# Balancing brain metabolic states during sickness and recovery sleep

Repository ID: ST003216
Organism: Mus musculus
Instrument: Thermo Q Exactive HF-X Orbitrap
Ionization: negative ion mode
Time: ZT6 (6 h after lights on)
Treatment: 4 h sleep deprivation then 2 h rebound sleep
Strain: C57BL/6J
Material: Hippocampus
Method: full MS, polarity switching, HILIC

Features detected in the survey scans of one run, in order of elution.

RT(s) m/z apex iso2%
522 87.0085 3.6e6 -
522 125.0174 9.5e5 -
522 89.0371 8.3e5 -
525 202.0716 1.3e6 -
525 283.1131 7.1e5 -
526 347.0524 4.8e6 -
526 129.0190 4.1e6 -
526 110.9849 3.9e6 -
526 392.2003 2.9e6 -
526 86.5147 2.5e6 -
526 608.1940 1.8e6 -
526 96.0201 1.1e6 -
526 92.0472 1.0e6 -
526 654.3394 6.0e5 -
526 739.2638 5.8e5 -
526 341.1492 5.7e5 -
526 97.0278 4.3e5 -
526 523.2693 4.0e5 -
527 121.0291 4.1e6 -
527 693.1181 3.1e6 -
527 131.0588 2.4e6 -
527 86.5156 1.9e6 -
527 477.1242 1.3e6 -
527 331.5545 5.4e5 -
528 88.0337 2.2e6 -
528 96.9693 2.1e6 -
528 84.0089 1.5e6 -
528 130.0504 1.3e6 -
528 346.1087 1.1e6 -
528 80.9745 1.0e6 -
528 664.1171 9.1e5 -
528 253.1300 5.6e5 -
528 130.0727 5.2e5 -
528 249.0545 4.5e5 -
528 424.0323 3.2e5 -
528 130.0701 3.2e5 -
528 346.0779 3.0e5 -
528 346.0897 3.0e5 -
529 87.0450 3.3e6 -
529 151.0396 3.0e6 -
529 88.0471 1.5e6 -
529 346.0711 7.3e5 -
529 242.0542 5.8e5 -
529 130.0659 5.8e5 -
529 458.0474 5.3e5 -
529 346.0350 4.8e5 -
530 121.0292 4.4e6 -
530 116.9282 4.4e5 -
531 153.0356 6.9e5 -
533 112.0513 3.7e6 -
533 653.1391 2.5e6 -
533 108.0122 6.0e5 -
533 793.1711 4.6e5 -
533 215.1144 3.7e5 -
534 138.0193 3.8e6 -
534 143.1074 3.7e6 -
534 87.0449 3.4e6 -
534 129.0917 2.8e6 -
534 146.0454 1.6e6 -
534 418.0682 8.6e5 -
534 250.1443 4.8e5 -
535 80.9745 2.4e6 -
535 126.0305 5.3e5 -
535 302.0988 5.0e5 -
535 207.0141 4.2e5 -
535 498.1027 3.0e5 -
535 307.6409 3.0e5 -
536 431.0901 1.5e6 -
536 153.5321 1.4e6 -
536 210.0879 8.9e5 -
536 129.5403 6.9e5 -
536 135.5404 6.2e5 -
536 177.0335 6.1e5 -
536 76.7706 3.8e5 -
536 406.0006 3.7e5 -
536 185.0562 3.3e5 -
537 153.0359 4.0e6 -
537 613.1595 3.6e6 7
537 76.5199 3.2e6 -
537 307.0738 3.2e6 -
537 76.5206 2.8e6 -
537 228.0985 1.5e6 -
537 160.0070 7.8e5 -
537 179.0458 3.5e5 -
538 288.0654 2.0e6 -
538 254.0777 1.9e6 -
538 218.0665 1.2e6 -
538 143.0459 8.0e5 -
538 969.1853 7.8e5 -
538 257.0540 4.0e5 -
538 260.0882 3.9e5 -
539 306.0586 9.3e5 -
539 227.0434 7.1e5 -
539 388.0577 6.1e5 -
539 306.0951 4.8e5 -
539 197.0563 4.2e5 -
539 808.1700 3.7e5 -
539 324.0927 3.4e5 -
539 304.5227 3.2e5 -
539 246.9046 3.1e5 -
539 281.0444 3.0e5 -
539 167.0434 3.0e5 -
540 306.0344 1.4e6 -
540 101.0717 1.2e6 -
540 291.1305 1.1e6 -
540 635.1414 4.7e5 -
540 99.0449 4.0e5 -
540 249.1490 3.1e5 -
541 152.0592 2.5e6 -
541 121.0404 1.1e6 -
541 125.0353 8.8e5 -
541 107.0248 5.4e5 -
541 482.0394 4.0e5 -
541 86.0245 3.9e5 -
541 113.0353 3.2e5 -
541 244.9076 3.2e5 -
544 138.0193 3.9e6 -
544 146.0303 3.8e6 -
544 328.0577 1.3e6 -
544 144.0664 8.3e5 -
544 102.0636 5.4e5 -
544 100.0402 4.8e5 -
544 170.0455 3.8e5 -
544 487.1772 3.6e5 -
545 131.0458 2.4e6 -
545 89.0242 1.6e6 -
545 263.0085 6.0e5 -
545 128.0231 5.7e5 -
545 128.0315 5.6e5 -
545 128.0472 4.9e5 -
545 109.0404 4.5e5 -
545 135.0448 4.0e5 -
545 74.9905 4.0e5 -
545 131.0005 3.9e5 -
545 348.0338 3.7e5 -
545 410.0493 3.6e5 -
545 361.9955 3.1e5 -
546 315.0803 2.8e6 -
546 231.0616 1.2e6 -
546 145.5329 8.4e5 -
546 146.5607 8.1e5 -
546 357.1330 7.1e5 -
546 245.9706 5.6e5 -
546 423.0291 3.5e5 -
546 130.0950 3.1e5 -
547 341.1081 4.5e6 -
547 87.0449 3.6e6 -
547 488.1612 2.7e6 -
547 349.0178 1.1e6 -
547 365.1345 9.0e5 -
547 98.0244 6.8e5 -
547 234.9229 4.3e5 -
547 331.0542 4.0e5 -
547 611.1440 3.8e5 -
547 183.9702 3.1e5 -
548 121.0291 4.6e6 -
548 146.0329 4.0e6 -
548 96.9693 3.3e6 -
548 175.0243 3.1e6 -
548 78.9588 2.1e6 -
548 293.0984 2.0e6 -
548 146.0367 1.7e6 -
548 146.0352 1.3e6 -
548 168.0273 7.2e5 -
548 250.0189 6.6e5 -
548 351.0134 4.8e5 -
548 327.9962 4.8e5 -
548 107.0662 4.8e5 -
548 172.9004 4.7e5 -
548 221.1178 4.6e5 -
548 71.0136 4.0e5 -
548 321.1295 3.9e5 -
548 151.0557 3.3e5 -
549 146.0605 3.4e6 -
549 158.9515 2.8e6 -
549 147.0513 8.9e5 -
549 174.8983 4.7e5 -
549 134.0488 4.2e5 -
549 103.0527 3.0e5 -
550 101.0605 4.5e6 -
550 138.0193 4.0e6 -
550 143.1075 3.7e6 -
550 73.0293 2.8e6 -
550 423.0901 1.9e6 -
550 84.0088 1.7e6 -
550 329.1112 1.5e6 -
550 261.0722 8.9e5 -
550 204.0508 7.4e5 -
550 146.0777 6.9e5 -
550 250.0092 6.8e5 -
550 254.6972 6.8e5 -
550 388.0577 5.7e5 -
550 343.0561 3.6e5 -
551 132.0298 1.8e6 -
551 152.0113 1.3e6 -
551 93.0011 1.0e6 -
551 180.8994 6.1e5 -
551 411.0930 5.6e5 -
551 236.9288 5.6e5 -
551 382.5495 5.2e5 -
